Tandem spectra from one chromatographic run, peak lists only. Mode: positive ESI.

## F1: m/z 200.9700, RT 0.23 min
strong (>30%): 84.9598 190.9886
medium (5-30%): 102.9702 134.9988 153.0094 162.9937 172.9780 191.9896 200.9728
weak (<5%): 120.9808 190.9530

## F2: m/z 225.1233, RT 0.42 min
strong (>30%): 88.0757 225.1214
medium (5-30%): 70.0656 84.0810 87.0441 106.8755 110.0713 136.0758 140.0709 150.0549 176.0699 178.1335 179.0794 179.1177

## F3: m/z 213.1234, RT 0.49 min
strong (>30%): 70.0654 84.0810 126.0915 167.1292 177.1022 195.1124 213.1214
medium (5-30%): 72.0809 86.0965 88.0757 121.0756 133.0758 139.0865 159.0918 172.9517 194.9322
weak (<5%): 50.9288 55.9403 110.0596 141.0512 165.1030 167.1174 192.0073

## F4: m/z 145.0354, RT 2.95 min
strong (>30%): 121.9662 122.0192
medium (5-30%): 62.9295 84.9598 97.0077 103.9555 117.0697

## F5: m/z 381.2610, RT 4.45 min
strong (>30%): 381.2665
medium (5-30%): 220.9162 252.8399 363.8246

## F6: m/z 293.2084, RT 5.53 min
strong (>30%): 293.2080
medium (5-30%): 81.0702 95.0856 122.9933 251.8988
weak (<5%): 50.0255 57.0024 67.8811

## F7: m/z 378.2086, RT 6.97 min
strong (>30%): 335.1665 337.1819 355.1925
weak (<5%): 333.1503 338.1846

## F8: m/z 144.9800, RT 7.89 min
strong (>30%): 121.9661
medium (5-30%): 62.9294 103.9555
weak (<5%): 144.9820

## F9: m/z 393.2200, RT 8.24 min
strong (>30%): 329.1769 347.1882
medium (5-30%): 307.1361 309.1509 311.1663 327.1625 329.2131

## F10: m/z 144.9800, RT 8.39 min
strong (>30%): 121.9661
medium (5-30%): 62.9294 103.9555
weak (<5%): 144.9822

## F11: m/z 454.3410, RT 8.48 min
strong (>30%): 454.3415
medium (5-30%): 172.0494 305.2814
weak (<5%): 88.9464 111.9457 125.9475 440.3052

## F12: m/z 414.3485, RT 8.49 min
strong (>30%): 151.0754 414.3492
medium (5-30%): 150.0675 191.1067
weak (<5%): 149.1667 177.0900

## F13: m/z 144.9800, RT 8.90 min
strong (>30%): 121.9661
medium (5-30%): 62.9294 103.9555

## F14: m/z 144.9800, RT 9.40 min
strong (>30%): 121.9661
medium (5-30%): 62.9295 103.9555
weak (<5%): 144.9819

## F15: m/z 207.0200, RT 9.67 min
strong (>30%): 115.9640 133.9746
medium (5-30%): 165.9911 184.0017
weak (<5%): 156.9902

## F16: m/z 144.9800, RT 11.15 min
strong (>30%): 121.9662
medium (5-30%): 62.9295 103.9556
weak (<5%): 144.9824

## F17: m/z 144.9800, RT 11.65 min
strong (>30%): 121.9662
medium (5-30%): 62.9295 103.9556

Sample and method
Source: Mus musculus
Instrument: Q Exactive
Preparation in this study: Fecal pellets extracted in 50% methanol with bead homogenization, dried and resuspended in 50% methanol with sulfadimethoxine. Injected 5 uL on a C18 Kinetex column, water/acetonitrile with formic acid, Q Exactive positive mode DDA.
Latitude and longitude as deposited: 40.10 N, 107.25 W
Social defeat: SD
Setting: normal light:dark cycle
Treatment: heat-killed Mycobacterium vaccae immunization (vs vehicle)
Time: day 62
Strain: C57BL/6N
Material: feces
Method: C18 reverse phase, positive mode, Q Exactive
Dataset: ONR Primary - Stool
